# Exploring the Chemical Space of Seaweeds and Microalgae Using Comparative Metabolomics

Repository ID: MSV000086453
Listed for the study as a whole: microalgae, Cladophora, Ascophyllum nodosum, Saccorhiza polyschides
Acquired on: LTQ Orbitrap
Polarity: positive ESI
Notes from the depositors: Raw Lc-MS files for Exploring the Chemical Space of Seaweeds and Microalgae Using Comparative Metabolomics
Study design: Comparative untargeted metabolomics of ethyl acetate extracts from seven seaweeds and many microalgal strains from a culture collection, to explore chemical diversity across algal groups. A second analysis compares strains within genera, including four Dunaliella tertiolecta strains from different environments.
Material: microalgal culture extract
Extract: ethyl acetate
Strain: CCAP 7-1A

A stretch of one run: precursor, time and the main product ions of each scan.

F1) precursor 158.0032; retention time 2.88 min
78.9968|67 81.9734|49 83.0628|74 83.0744|51 97.0075|136 106.9921|219 125.0026|152 131.8778|55
137.1458|49 138.9963|58 158.0028|999

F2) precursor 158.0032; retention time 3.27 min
53.9277|50 61.0392|57 69.9904|54 71.0165|70 95.9229|51 97.0079|143 100.0903|52 104.1409|56
106.9920|292 111.9315|57 125.0024|118 126.0462|57 126.8368|55 134.0992|53 147.9245|59 151.1002|61
151.9715|63 158.0028|999

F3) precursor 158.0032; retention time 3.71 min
55.9406|61 55.9447|57 78.9970|66 97.0076|123 106.9921|231 125.0025|125 132.0325|60 139.9708|62
148.1886|56 156.0039|53 158.0028|999

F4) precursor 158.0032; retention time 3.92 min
54.0843|55 64.9963|53 83.0105|58 84.0105|53 86.9773|54 97.0079|102 106.9921|230 125.0025|115
125.8646|61 128.1240|58 131.9993|55 134.1589|55 154.8534|58 158.0028|999

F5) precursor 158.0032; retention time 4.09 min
51.9634|71 61.9680|59 62.0055|75 73.0598|70 78.0473|67 97.0079|104 97.1194|79 106.9920|253
116.9564|61 119.8420|65 124.0072|54 125.0025|173 139.8359|74 158.0028|999

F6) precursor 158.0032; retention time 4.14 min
66.9201|55 67.0911|66 90.9978|50 97.0075|140 106.9920|284 124.1131|56 125.0028|171 158.0028|999

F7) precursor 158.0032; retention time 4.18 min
56.0377|56 69.9984|55 71.0170|68 82.0129|58 89.9497|62 97.0078|104 103.8629|64 106.9921|321
125.0028|75 125.1611|59 127.8506|68 130.0888|61 137.1591|70 158.0029|999

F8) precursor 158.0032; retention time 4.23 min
53.9881|67 60.9166|71 64.0771|54 81.0075|55 97.0077|191 106.9922|253 111.9301|55 125.0026|169
158.0028|999

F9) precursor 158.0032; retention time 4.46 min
71.0171|73 73.0999|59 74.1039|78 90.0219|62 95.0492|81 97.0074|91 106.9919|233 111.9091|56
125.0026|144 130.8904|59 143.0778|76 152.0744|69 158.0028|999

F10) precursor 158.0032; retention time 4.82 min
55.8904|54 70.9281|67 78.9972|102 84.0565|64 89.9401|66 97.0075|147 106.9920|195 113.0333|61
125.0024|111 125.8566|86 141.9863|58 158.0028|999

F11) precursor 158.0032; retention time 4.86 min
51.9544|59 61.0217|61 83.0028|61 84.0260|62 97.0077|211 102.0987|61 106.9919|223 125.0027|154
130.0559|64 148.9734|64 158.0028|999

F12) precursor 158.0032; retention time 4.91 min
57.0876|60 78.9971|103 97.0073|120 103.0088|66 106.9919|257 111.9645|74 125.0025|170 128.1113|75
144.1842|65 158.0028|999

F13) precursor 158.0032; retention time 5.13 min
62.0160|69 87.0031|70 89.1213|73 97.0077|140 106.9920|200 110.9518|64 119.8914|67 125.0026|164
158.0027|999

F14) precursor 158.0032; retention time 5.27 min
50.9867|64 52.9774|60 60.0105|50 68.9314|69 89.0467|76 97.0077|142 106.9919|196 125.0024|102
125.8646|79 134.8395|64 152.8454|75 158.0028|999

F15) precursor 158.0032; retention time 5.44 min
70.8849|72 91.9575|64 97.0077|133 106.9921|263 108.0880|68 122.9365|75 125.0025|152 143.1438|79
143.8162|72 150.0242|63 158.0027|999

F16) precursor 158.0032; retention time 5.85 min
52.0287|64 57.9205|58 80.8888|64 91.9941|62 106.9921|174 122.9162|57 125.0024|153 130.8801|89
132.8335|64 150.8674|70 158.0028|999

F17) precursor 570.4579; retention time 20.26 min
189.1719|64 204.7696|78 204.7797|396 204.8647|82 249.8814|81 258.1577|57 258.2712|125 260.2691|65
274.2460|86 284.0661|196 309.0146|60 335.0220|67 371.2270|999 391.2826|167 418.4845|64 440.2935|67
537.5248|75 567.8960|80

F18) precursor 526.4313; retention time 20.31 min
204.7679|94 204.7771|310 249.8948|67 250.7657|51 258.3067|59 279.8025|51 284.0659|197 302.3730|67
314.7529|51 327.2006|999 329.0409|71 373.3018|61 391.2836|207 418.5068|75 472.4603|82 475.6987|50
508.2652|52 519.1860|51

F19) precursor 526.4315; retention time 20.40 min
135.0646|44 199.0299|56 204.7721|96 204.7822|320 204.8675|70 258.2990|81 284.0662|168 302.1621|49
327.2008|999 335.0303|72 339.7603|47 340.8287|45 352.9202|46 385.2836|48 391.2831|172 407.2369|49
418.4976|62 473.0751|44

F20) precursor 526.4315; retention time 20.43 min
134.0811|53 144.9696|54 189.8751|49 204.7783|353 204.8629|72 205.1223|49 215.0727|50 226.8640|53
247.1316|48 258.1248|72 258.2502|67 284.0668|183 315.1139|47 327.2008|999 335.0182|62 347.3072|49
391.2833|192 418.4799|62

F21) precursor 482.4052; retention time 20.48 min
143.8165|59 155.9492|52 162.9135|47 204.7803|325 216.1852|45 249.8909|82 258.2648|82 274.2588|57
275.2279|53 283.1746|999 284.0673|187 286.2396|54 330.7835|46 373.2933|68 425.5188|61 425.6718|49
455.1771|52 472.4466|88

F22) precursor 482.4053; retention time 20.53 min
129.0822|47 190.2154|43 204.7808|310 249.7730|50 258.1347|54 283.1745|999 284.0659|192 298.0688|41
300.3032|48 303.8939|50 329.0512|60 365.0835|46 365.7480|48 367.1055|51 373.2960|85 418.5063|62
472.5198|45

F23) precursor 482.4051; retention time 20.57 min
126.9348|53 179.9986|56 186.0843|50 190.2416|51 204.7701|136 204.7791|318 204.8633|71 255.0118|57
256.8579|53 258.1223|63 274.2612|78 283.1744|999 284.0664|192 428.7747|64 441.9739|57 451.2842|52
468.7152|56 472.4623|85

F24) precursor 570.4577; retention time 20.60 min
154.0985|45 178.1627|45 204.7774|284 204.8630|68 208.9373|46 249.8877|87 251.9296|71 258.2205|51
284.0674|171 302.3643|68 371.2268|999 373.2876|58 391.2835|148 398.3782|45 454.6930|47 472.4442|71
483.6637|43 546.2725|48

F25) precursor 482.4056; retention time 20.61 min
126.0158|70 172.9418|74 204.7703|123 204.7795|344 247.2944|65 283.1746|999 284.0662|204 296.9890|67
302.3531|65 329.0209|61 329.0466|70 365.3422|63 389.7100|66 391.2836|315 399.2701|61 418.4870|91
447.8736|62 469.0576|67

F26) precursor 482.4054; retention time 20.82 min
199.0519|57 204.7661|113 204.7749|305 204.7849|58 249.8843|68 251.9232|63 252.7460|50 258.1947|57
258.2271|50 283.1747|999 284.0668|162 284.7581|55 329.0442|69 373.2814|65 391.2830|183 428.0830|48
450.3031|49 472.4302|56

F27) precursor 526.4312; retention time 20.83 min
137.9966|56 199.0515|74 204.7681|62 204.7774|382 204.8633|66 239.9702|59 251.9271|59 258.2116|63
258.2510|66 271.8894|54 284.0669|176 302.0201|57 327.2010|999 345.9980|56 418.5104|58 424.9883|56
472.4545|88 523.5940|60

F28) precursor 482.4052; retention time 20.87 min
204.7718|94 204.7817|262 241.0721|45 249.8919|52 258.1848|61 258.2685|67 258.3059|46 274.2573|47
277.2888|45 283.1746|999 284.0661|165 319.1048|47 340.8549|47 358.2928|52 373.2933|44 418.5092|69
443.5118|58 472.4517|50

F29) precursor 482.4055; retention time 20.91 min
128.1614|53 143.8168|58 199.0390|54 204.7678|98 204.7777|314 204.8626|82 258.0842|55 283.1747|999
284.0670|168 302.3746|66 314.9035|53 319.0175|51 325.7940|59 329.0238|62 335.0438|72 396.0600|63
418.5111|75 472.4611|58

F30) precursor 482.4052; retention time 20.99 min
120.8749|52 165.9139|56 204.7706|115 204.7796|301 204.7976|72 251.9172|60 258.1449|83 258.1980|90
274.2671|53 282.1901|54 283.1746|999 284.0664|181 300.8669|54 329.0356|75 367.1460|52 396.1109|53
427.8986|65 472.4691|75

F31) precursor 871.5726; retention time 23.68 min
249.8858|38 258.2420|37 258.2524|37 258.3224|35 284.0670|106 335.0241|47 373.2841|51 391.2850|98
418.4915|34 527.9698|32 533.2565|32 593.2781|111 644.8743|46 788.8287|36 805.3895|44 807.9167|39
839.8843|44 871.5703|999

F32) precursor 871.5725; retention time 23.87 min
251.8724|32 258.2493|33 277.0948|32 284.0659|100 391.2833|114 447.7744|37 472.3938|48 483.6534|36
533.2560|43 537.4780|31 593.2757|158 644.7989|55 653.7576|30 750.9276|36 805.3848|42 832.9952|33
839.8103|50 871.5703|999

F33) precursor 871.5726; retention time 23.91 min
258.2375|39 284.0656|107 328.9819|36 358.1947|33 373.2701|35 391.2835|98 418.4749|39 472.4221|69
514.4819|33 533.2586|43 593.2738|132 644.8073|62 678.6481|32 683.5291|37 750.3337|33 788.8509|33
805.3990|56 871.5705|999

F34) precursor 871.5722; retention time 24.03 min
249.8759|36 258.2693|30 284.0671|85 328.9300|31 391.2830|100 418.4764|45 469.5155|30 569.3792|29
593.2739|136 617.0399|35 636.5513|31 644.7037|50 748.6654|29 756.0607|29 769.3510|29 839.8539|42
840.8523|38 871.5706|999

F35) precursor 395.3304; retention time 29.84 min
199.1475|119 204.7968|323 237.1631|100 241.1591|81 251.1784|292 253.1945|110 258.2925|87 265.1943|89
269.1892|210 269.2254|176 279.2098|82 284.0665|186 293.2253|774 307.2413|448 311.2360|999 325.2514|190
335.2728|164 337.2893|80

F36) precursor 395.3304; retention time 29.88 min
185.1329|77 204.7888|209 204.7967|335 204.8095|113 213.1642|78 237.1629|143 251.1789|328 253.1938|109
265.1943|90 269.1897|177 269.2259|242 279.2097|115 284.0661|228 293.2257|830 307.2410|449 311.2362|999
325.2518|190 335.2723|166

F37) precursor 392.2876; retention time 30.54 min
119.1159|176 149.0235|421 151.8859|180 204.7866|397 204.7957|999 204.8801|250 258.0747|170 258.2029|206
258.2413|200 258.2867|179 265.7166|193 284.0673|714 302.3430|193 329.0792|207 335.0052|197 335.4118|165
380.2796|170 390.4441|191

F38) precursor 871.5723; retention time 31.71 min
258.2100|462 258.7492|340 274.2576|374 284.0669|999 323.1670|416 376.3304|315 418.5034|441 418.6810|370
472.4441|371 496.8866|350 554.1848|317 604.3903|359 625.0355|376 644.8898|685 717.5378|317 718.8618|340
805.4803|698 831.2779|312

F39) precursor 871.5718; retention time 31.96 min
249.8936|429 258.1401|377 258.2734|708 263.2306|371 284.0657|999 346.8477|363 418.5049|380 472.4532|438
520.2776|380 533.1255|359 595.2786|361 644.6328|369 644.8813|707 671.6751|417 746.0574|376 805.4927|533
839.9171|408 849.5103|397

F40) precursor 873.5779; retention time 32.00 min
244.8924|43 249.8969|48 258.2054|47 274.2651|63 284.0662|124 329.0270|40 361.9689|41 418.5117|68
537.5569|59 594.2769|71 595.2801|64 620.3980|46 644.8885|70 674.6843|48 805.4724|55 839.9494|43
862.4683|44 873.5768|999

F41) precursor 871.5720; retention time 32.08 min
249.9106|309 258.0953|300 282.9151|310 284.0659|999 313.0605|232 315.6565|254 323.8509|291 325.3719|240
447.8894|405 472.4907|447 515.3533|262 537.3528|265 594.2806|412 620.7637|263 644.9595|615 715.7252|383
805.4835|443 829.8989|295

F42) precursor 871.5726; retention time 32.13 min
251.9321|265 254.1329|318 258.2397|294 258.3125|399 274.2671|279 284.0662|999 423.5091|261 472.4651|368
519.2328|290 594.9467|294 616.8859|277 644.9338|614 739.6479|260 783.1185|279 819.1878|335 828.7863|353
839.9353|426 863.0992|278

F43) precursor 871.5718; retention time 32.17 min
258.1660|383 258.2327|389 267.0682|340 284.0657|999 312.3905|297 335.0513|347 472.4762|433 514.4196|337
537.5684|503 593.6136|333 594.2815|382 617.1142|306 644.9383|614 657.6385|317 831.7177|330 840.8359|383
847.9615|377 849.3985|354

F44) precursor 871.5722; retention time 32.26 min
258.1054|327 258.2505|350 258.2780|296 284.0667|999 304.7517|377 326.7301|277 329.0588|381 335.0641|364
363.6866|295 512.9183|364 644.9500|508 687.0480|341 782.6716|310

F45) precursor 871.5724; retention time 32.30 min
251.9194|443 274.2680|363 284.0668|999 329.0372|337 335.0463|448 364.9311|313 373.3084|339 397.4113|280
533.3485|307 546.3943|306 604.4008|325 619.5412|340 644.9094|485 645.1527|301 661.3527|293 684.4584|292
746.8968|282 854.2880|274

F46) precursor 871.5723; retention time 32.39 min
249.8976|381 258.2042|358 258.2444|502 258.2529|282 258.2735|313 274.2634|381 284.0667|999 302.0324|338
329.0383|352 382.0272|319 472.4649|416 485.7281|298 537.5582|451 550.1586|324 594.2793|430 617.0946|456
644.9140|698 749.0546|463

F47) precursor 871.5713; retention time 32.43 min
258.2241|401 283.7719|281 284.0661|999 372.8865|268 373.3037|319 378.9364|272 449.0484|272 472.4688|540
483.0376|280 594.2788|356 628.1301|291 644.9291|536 645.1450|270 645.1945|266 715.3207|330 749.1080|272
819.4698|298 865.4936|293

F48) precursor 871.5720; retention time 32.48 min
258.2664|314 274.2571|370 284.0669|999 297.7125|328 302.3694|326 335.0366|346 350.0175|449 373.2961|318
377.0158|302 418.5031|592 480.7102|361 537.5406|428 586.9096|347 617.0844|616 644.9263|480 715.6658|461
767.9077|348 805.4874|403

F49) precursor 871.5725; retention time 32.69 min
251.9158|352 273.0607|283 284.0663|999 304.7430|263 335.0319|302 373.2962|349 377.3525|268 389.4590|346
418.4826|299 472.4492|333 594.2824|386 595.2833|500 617.0696|263 644.9038|470 688.1708|312 717.5413|330
840.8232|416 866.1042|290

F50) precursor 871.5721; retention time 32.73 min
245.2206|235 258.2371|573 274.2635|413 279.0367|250 284.0668|999 319.2617|255 329.0290|397 373.3029|429
418.5104|408 447.8460|350 484.7923|263 570.1477|280 594.2778|510 613.7963|288 644.8970|525 676.0403|315
839.9387|358

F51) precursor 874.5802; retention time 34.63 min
258.2231|64 258.2868|71 274.2471|70 284.0661|236 328.9694|78 335.0237|66 373.2787|90 418.4856|88
464.1830|79 472.4336|87 519.3643|61 558.7809|78 638.6713|75 667.0813|69 749.7054|66 805.5189|104
819.1999|73 874.5806|999

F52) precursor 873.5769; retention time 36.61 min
258.2124|35 258.2401|53 284.0669|145 285.1920|42 302.3712|45 328.0623|42 335.0466|38 363.0137|39
375.2242|37 418.5103|60 421.3062|42 549.2787|48 595.2819|54 644.7110|79 759.1622|40 836.3427|45
840.8168|67 873.5773|999

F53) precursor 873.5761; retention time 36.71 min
249.8941|40 251.8501|40 284.0665|115 302.3696|46 335.0405|44 373.2962|50 388.1772|38 418.5059|67
472.4614|45 617.0790|42 644.7347|100 644.9660|38 715.6695|53 753.0521|38 805.5696|49 819.2406|48
839.9039|40 873.5760|999

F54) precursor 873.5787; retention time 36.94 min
258.1389|66 258.1993|78 261.8145|57 274.2504|58 279.7558|56 284.0668|212 335.0269|69 406.2210|51
472.4437|95 515.6139|59 524.7097|53 537.5312|58 597.6046|59 608.3137|55 644.6927|134 784.8930|55
805.5771|66 873.5775|999

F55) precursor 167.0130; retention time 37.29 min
77.8915|42 77.9596|43 84.9598|999 105.0839|48 121.0742|51 125.9863|963 143.9968|497 155.9775|51
159.0772|48 160.1480|43 160.9267|49

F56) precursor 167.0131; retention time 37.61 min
51.0000|42 56.0433|43 70.0081|43 70.0095|54 84.9597|999 125.9862|880 135.8558|49 143.8423|48
143.9391|57 143.9968|323 161.8466|52

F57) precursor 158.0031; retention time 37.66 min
58.9818|25 70.0294|23 74.1054|30 76.0453|25 78.9971|86 97.0078|134 98.8579|25 106.9920|254
108.0139|29 108.1443|26 113.8649|26 125.0027|180 130.0082|66 158.0028|999

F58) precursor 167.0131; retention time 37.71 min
59.9582|51 71.0791|51 82.0163|59 84.9597|999 118.1144|69 125.9863|876 126.8490|55 143.9966|399
147.0363|58 154.9602|45 161.2113|73 162.9872|58

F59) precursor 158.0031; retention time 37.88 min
78.9970|76 97.0077|144 106.9920|283 120.0238|24 125.0026|179 130.0080|57 135.0053|17 148.0190|19
158.0028|999

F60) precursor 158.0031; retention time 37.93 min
50.9578|16 52.9026|15 53.9258|19 64.0197|18 64.9203|19 78.9972|63 97.0077|156 106.9921|256
115.8965|15 120.0235|25 122.1594|16 125.0026|202 125.8683|23 130.0081|60 152.1593|16 158.0028|999

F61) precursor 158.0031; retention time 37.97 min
57.9744|17 76.0091|16 78.9970|86 97.0077|157 97.8632|17 106.9921|241 125.0025|195 130.0083|41
135.8231|18 155.9891|19 158.0028|999

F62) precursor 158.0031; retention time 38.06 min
59.8982|19 78.9971|89 79.9831|18 81.1108|18 97.0077|145 106.9920|239 111.0569|22 113.9745|21
121.0582|20 124.0304|17 125.0024|135 130.0078|28 134.1119|24 158.0027|999

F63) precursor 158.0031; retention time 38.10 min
60.9987|20 61.0317|22 61.0893|22 71.0627|20 78.9971|80 80.9405|18 97.0077|128 106.9920|267
112.0487|19 113.8497|20 116.8630|19 120.0235|20 125.0025|170 130.0080|61 146.8529|21 146.8965|18
148.0186|33 158.0028|999

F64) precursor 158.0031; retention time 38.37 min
52.0535|21 78.9971|108 97.0076|158 106.9920|262 108.0152|22 111.0493|19 111.9439|24 122.8631|24
125.0026|193 130.0078|41 137.1190|22 158.0027|999

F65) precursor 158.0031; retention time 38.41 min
54.0438|27 55.9685|20 71.0166|29 78.9970|77 83.9850|27 90.1155|23 94.9036|24 96.1133|22
97.0077|131 99.8810|22 106.9920|267 111.9512|23 125.0025|168 130.0081|50 131.8390|22 135.0088|26
158.0028|999

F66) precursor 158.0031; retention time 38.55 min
78.9971|68 94.9753|33 97.0076|130 103.0317|24 106.9920|322 119.0315|23 125.0026|186 130.0080|36
152.9777|30 158.0027|999

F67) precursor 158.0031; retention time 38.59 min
56.9883|19 78.9971|53 79.9385|23 92.8584|23 97.0078|144 106.9921|300 108.9444|24 109.9293|30
120.0442|26 125.0025|164 154.9885|22 158.0028|999

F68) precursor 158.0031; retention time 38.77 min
76.0498|26 78.9970|69 80.0795|30 92.0003|26 92.1110|33 96.9040|31 97.0075|152 106.9920|268
110.1354|32 111.0616|36 118.8824|31 125.0025|188 125.8550|37 130.0080|44 132.9771|36 143.8124|31
158.0028|999

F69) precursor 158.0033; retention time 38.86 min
70.0085|36 70.8998|25 78.9971|103 97.0077|148 106.9324|28 106.9920|274 107.1153|32 125.0027|149
130.0086|41 158.0028|999

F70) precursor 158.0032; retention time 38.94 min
67.0154|37 78.9971|67 94.0999|27 97.0077|149 106.9920|250 125.0025|150 125.8527|42 130.0075|42
158.0027|999

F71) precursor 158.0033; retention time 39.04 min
78.1046|39 78.9973|86 95.0345|31 97.0078|198 106.9923|334 125.0030|174 151.8738|31 158.0032|999

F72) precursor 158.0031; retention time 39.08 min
58.9582|28 72.9713|27 78.9970|88 97.0077|131 106.9920|247 122.1658|32 125.0026|171 141.0466|37
152.1343|32 158.0028|999

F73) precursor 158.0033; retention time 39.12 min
75.0107|35 78.9971|62 97.0077|147 106.9921|255 125.0024|202 130.0081|60 147.9294|35 158.0028|999

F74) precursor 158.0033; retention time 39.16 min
52.9039|29 54.0731|31 64.0127|30 71.0167|32 71.9480|34 78.9971|77 95.9486|29 97.0078|191
105.9443|42 106.9921|275 113.0972|33 125.0025|180 143.8117|34 158.0028|999
